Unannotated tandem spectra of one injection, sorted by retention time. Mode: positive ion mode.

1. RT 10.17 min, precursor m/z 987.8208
	645.485:2
	647.512:2
	902.730:5
	927.743:68
	929.755:2
	977.758:100
	987.814:11

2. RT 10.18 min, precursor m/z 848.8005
	263.238:2
	547.471:4
	548.477:12
	549.484:19
	550.492:19
	551.496:20
	552.507:2
	553.507:1
	573.489:6
	574.493:21
	575.498:33
	576.508:30
	577.510:35
	578.523:3
	579.529:4
	599.505:100
	602.525:4
	603.526:8
	604.537:1
	605.538:2
	813.726:1
	831.735:10
	846.074:3

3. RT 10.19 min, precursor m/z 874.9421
	237.222:1
	245.227:2
	246.230:1
	261.222:1
	263.237:5
	264.242:4
	265.250:2
	313.274:2
	314.278:1
	319.264:1
	337.274:2
	338.278:2
	339.288:3
	340.292:2
	549.486:1
	550.491:2
	551.495:2
	573.489:20
	574.492:56
	575.497:83
	576.506:98
	577.509:100
	578.524:5
	579.527:5
	599.505:16
	600.508:55
	601.512:73
	602.523:62
	603.526:70
	604.538:4
	605.542:4
	839.742:9
	848.766:4
	856.749:3
	857.752:73
	872.012:7

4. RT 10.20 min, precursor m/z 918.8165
	264.269:15
	265.274:2
	325.208:1
	577.520:3
	603.532:23
	605.551:5
	612.609:17
	613.620:2
	619.524:3
	619.544:2
	903.744:6
	910.783:3
	910.846:1
	913.797:99
	915.751:3
	916.741:18
	916.846:100

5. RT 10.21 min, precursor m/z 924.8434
	287.238:7
	288.241:6
	313.254:6
	314.258:6
	337.275:5
	338.278:5
	339.288:10
	340.293:8
	575.505:30
	576.508:74
	577.511:70
	578.522:6
	579.526:5
	600.508:6
	601.519:38
	602.524:90
	603.528:100
	604.539:10
	605.545:13
	623.506:10
	624.508:34
	625.513:50
	626.524:27
	627.529:40
	650.523:11
	651.530:16
	652.539:8
	653.544:10
	889.760:8
	907.770:88
	913.799:25
	916.742:7
	916.852:25
	918.734:5
	918.843:35
	921.863:12

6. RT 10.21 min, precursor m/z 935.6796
	269.225:1
	313.259:2
	337.275:2
	338.282:2
	339.289:2
	340.295:3
	575.508:7
	576.505:24
	577.509:20
	578.522:2
	579.529:2
	590.522:1
	599.498:1
	601.518:10
	602.523:26
	603.526:27
	604.536:3
	605.544:4
	613.604:2
	614.520:1
	623.499:3
	624.510:11
	625.512:15
	626.521:9
	627.533:10
	650.522:3
	651.528:4
	652.538:2
	653.543:3
	877.728:8
	889.765:3
	907.769:16
	917.852:7
	923.792:1
	924.796:100
	935.682:17

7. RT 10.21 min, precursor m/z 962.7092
	264.268:2
	339.288:2
	575.502:5
	576.509:6
	577.514:9
	589.530:1
	590.534:3
	600.502:1
	601.519:4
	602.521:9
	603.526:11
	605.544:2
	612.611:1
	613.615:3
	614.521:2
	624.509:4
	625.514:5
	626.523:6
	627.529:3
	629.542:1
	650.524:2
	651.528:2
	877.727:87
	880.726:2
	889.756:3
	904.742:30
	907.758:7
	917.857:15
	918.718:1
	924.794:57
	934.787:1
	935.686:19
	935.733:3
	935.778:32
	935.864:5
	962.708:100

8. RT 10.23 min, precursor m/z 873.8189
	163.148:2
	239.237:2
	243.211:5
	244.215:2
	245.226:2
	261.222:8
	262.225:4
	263.238:4
	264.240:2
	265.253:2
	313.275:6
	314.278:3
	337.274:2
	338.278:1
	339.290:6
	340.293:4
	526.474:1
	549.489:3
	550.491:4
	573.488:43
	574.492:70
	575.504:67
	576.506:100
	577.520:43
	578.523:70
	599.505:50
	600.507:92
	601.520:28
	602.523:55
	603.536:4
	604.540:10
	628.539:1
	838.739:13
	855.745:5
	856.750:81
	871.010:8

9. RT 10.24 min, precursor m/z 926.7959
	576.510:2
	577.513:4
	578.517:6
	579.524:4
	580.531:4
	581.536:2
	599.503:3
	600.511:5
	601.516:9
	602.523:16
	603.526:17
	625.519:5
	626.525:15
	627.529:21
	628.537:19
	629.543:19
	652.527:2
	878.733:90
	891.778:3
	909.786:36
	915.747:100
	923.886:3

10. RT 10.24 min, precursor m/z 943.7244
	639.500:1
	909.783:1
	926.812:7
	936.846:1
	939.737:2
	939.817:100
	943.722:49

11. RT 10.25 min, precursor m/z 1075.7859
	195.035:27
	203.179:1
	339.291:5
	625.518:24
	627.537:10
	649.523:5
	651.535:23
	673.517:4
	954.769:18
	955.778:6
	972.805:100
	1075.791:26

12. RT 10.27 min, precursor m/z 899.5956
	163.148:2
	243.211:5
	244.215:2
	261.222:8
	262.225:4
	263.238:4
	265.253:3
	289.253:3
	337.274:3
	339.290:11
	340.294:6
	549.489:4
	550.491:6
	574.493:3
	575.504:23
	576.508:35
	577.519:6
	578.524:10
	598.490:4
	599.503:71
	600.507:100
	601.519:59
	602.522:84
	603.536:45
	604.538:68
	625.520:12
	626.524:23
	627.536:7
	628.538:15
	654.555:2
	863.753:2
	864.755:14
	881.761:22
	882.764:86
	896.947:8
	899.605:3

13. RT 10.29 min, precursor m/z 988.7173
	903.743:39
	930.764:7
	953.761:33
	980.781:100
	988.722:45

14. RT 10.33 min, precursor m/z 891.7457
	59.064:6
	577.518:1
	587.500:4
	589.519:5
	590.515:1
	591.527:1
	599.501:2
	601.520:4
	603.532:2
	869.772:1
	886.785:17
	889.726:2
	889.799:100
	891.752:70

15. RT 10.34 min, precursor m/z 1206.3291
	299.065:1
	355.070:2
	429.090:2
	503.109:2
	603.534:1
	625.520:3
	647.502:4
	929.762:100
	1202.336:20
	1206.339:11

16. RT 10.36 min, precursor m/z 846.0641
	265.250:1
	367.328:1
	367.343:4
	369.352:56
	603.537:100
	688.601:12
	688.658:2

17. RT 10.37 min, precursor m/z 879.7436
	265.254:1
	575.505:9
	577.520:6
	578.518:1
	579.521:1
	597.488:7
	599.504:3
	601.521:7
	603.537:5
	623.504:5
	625.518:2
	876.963:5
	879.744:100

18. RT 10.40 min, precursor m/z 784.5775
	184.074:12
	311.281:1
	339.290:7
	381.352:8
	381.379:1
	383.372:1
	527.506:1
	545.503:1
	601.521:100
	625.522:57
	726.594:2
	726.628:4
	784.586:36

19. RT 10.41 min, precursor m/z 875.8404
	239.238:2
	245.227:2
	247.243:1
	263.238:6
	264.242:3
	265.254:5
	266.257:2
	313.275:3
	314.278:2
	319.265:1
	337.275:1
	339.291:4
	340.294:2
	573.489:2
	574.493:4
	574.691:2
	575.503:79
	576.506:100
	577.518:61
	578.521:78
	600.621:2
	601.519:71
	602.522:95
	603.537:33
	604.538:52
	840.755:6
	857.763:5
	858.765:36
	873.024:7

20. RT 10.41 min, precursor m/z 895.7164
	239.237:2
	240.242:1
	245.227:1
	247.245:1
	263.238:3
	264.242:1
	265.255:4
	266.258:2
	313.275:2
	314.282:1
	319.266:1
	339.292:3
	340.294:2
	573.501:1
	574.487:2
	574.684:1
	575.505:57
	576.509:100
	577.519:41
	578.524:73
	600.626:1
	601.522:43
	602.524:85
	603.538:15
	604.539:32
	840.759:1
	858.762:4
	895.719:54

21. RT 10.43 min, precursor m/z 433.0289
	116.966:3
	195.037:16
	196.040:6
	197.039:13
	197.058:3
	217.016:13
	237.083:15
	238.085:11
	239.001:100
	239.088:16
	433.035:14

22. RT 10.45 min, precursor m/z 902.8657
	263.238:2
	264.241:2
	265.253:3
	266.257:2
	339.291:3
	340.295:2
	575.502:2
	576.508:3
	577.518:7
	578.525:8
	579.528:7
	599.506:3
	600.509:7
	601.519:41
	602.523:75
	603.527:100
	604.539:50
	605.542:50
	606.554:1
	627.537:3
	628.541:7
	629.544:10
	630.557:1
	631.559:2
	867.775:6
	884.783:1
	885.786:35
	899.958:4

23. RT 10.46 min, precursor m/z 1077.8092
	195.036:100
	674.521:1
	956.781:95
	1051.782:21
	1051.881:1
	1077.806:63

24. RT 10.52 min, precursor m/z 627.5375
	135.116:1
	159.119:1
	161.136:1
	162.137:1
	163.151:1
	175.147:1
	176.150:1
	188.153:1
	195.035:1
	203.177:1
	205.192:1
	215.174:1
	216.186:1
	217.187:1
	247.253:1
	251.236:1
	257.227:1
	258.234:1
	260.241:1
	265.253:1
	271.244:2
	274.263:1
	288.279:1
	289.253:1
	339.289:7
	341.306:1
	345.279:1
	371.359:31
	393.301:1
	395.061:1
	589.085:1
	589.422:1
	589.518:18
	589.560:1
	625.582:1
	627.537:100

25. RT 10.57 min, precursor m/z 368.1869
	102.099:22
	149.135:11
	156.100:4
	161.133:16
	173.135:12
	175.151:24
	201.165:46
	203.178:22
	217.022:32
	219.054:9
	243.213:100
	257.218:10
	257.231:70
	265.976:8
	273.017:41
	273.170:10
	273.257:76
	274.974:5
	285.242:16
	285.263:90

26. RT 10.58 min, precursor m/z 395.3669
	135.116:5
	145.100:3
	147.116:11
	149.131:4
	159.118:8
	161.130:25
	173.127:4
	175.150:7
	177.159:4
	179.184:5
	187.147:5
	201.044:31
	201.167:5
	203.177:4
	215.178:3
	217.192:5
	219.054:15
	219.211:5
	229.195:5
	233.226:7
	243.207:13
	247.239:5
	255.211:4
	257.227:8
	259.243:4
	271.239:4
	273.264:8
	283.242:5
	285.258:5
	369.350:100
	383.317:7
	383.367:82
	383.398:5
	385.977:4
	386.381:8
	395.369:53

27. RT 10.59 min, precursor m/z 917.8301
	59.063:15
	247.240:1
	265.251:1
	603.537:59
	899.894:1
	917.833:100

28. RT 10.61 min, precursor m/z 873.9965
	265.254:1
	313.275:4
	339.295:1
	381.350:4
	383.369:2
	575.504:1
	575.527:2
	576.507:2
	577.521:38
	579.532:3
	603.535:21
	604.540:67
	618.174:1
	678.634:2
	841.760:3
	859.775:100

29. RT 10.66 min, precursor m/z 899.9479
	353.246:2
	527.492:1
	600.510:1
	600.599:1
	601.516:6
	601.618:1
	602.523:1
	603.538:14
	605.541:2
	719.311:1
	721.590:70
	867.771:2
	867.805:2
	883.009:1
	885.792:100
	885.895:6

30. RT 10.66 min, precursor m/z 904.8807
	265.253:2
	266.256:1
	339.289:1
	340.293:1
	576.508:1
	577.516:3
	578.523:5
	579.528:4
	601.520:5
	602.523:17
	603.533:47
	604.538:94
	605.542:100
	606.555:14
	607.558:15
	629.553:1
	630.555:4
	631.558:6
	721.593:4
	869.789:2
	885.797:6
	887.801:14
	899.789:3
	901.965:4

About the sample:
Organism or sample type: Mus musculus
Sample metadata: time: 10.4 months of age; method: QTOF positive mode; treatment: western diet (maternal); material: plasma
Title: Metabolomics Workbench ST000779 - GNPS - Lipidomics pilot project for mice exposure to bisphenol A and high fat diets
Tags: Metabolomics Workbench, ST000779, MS analysis
Accession: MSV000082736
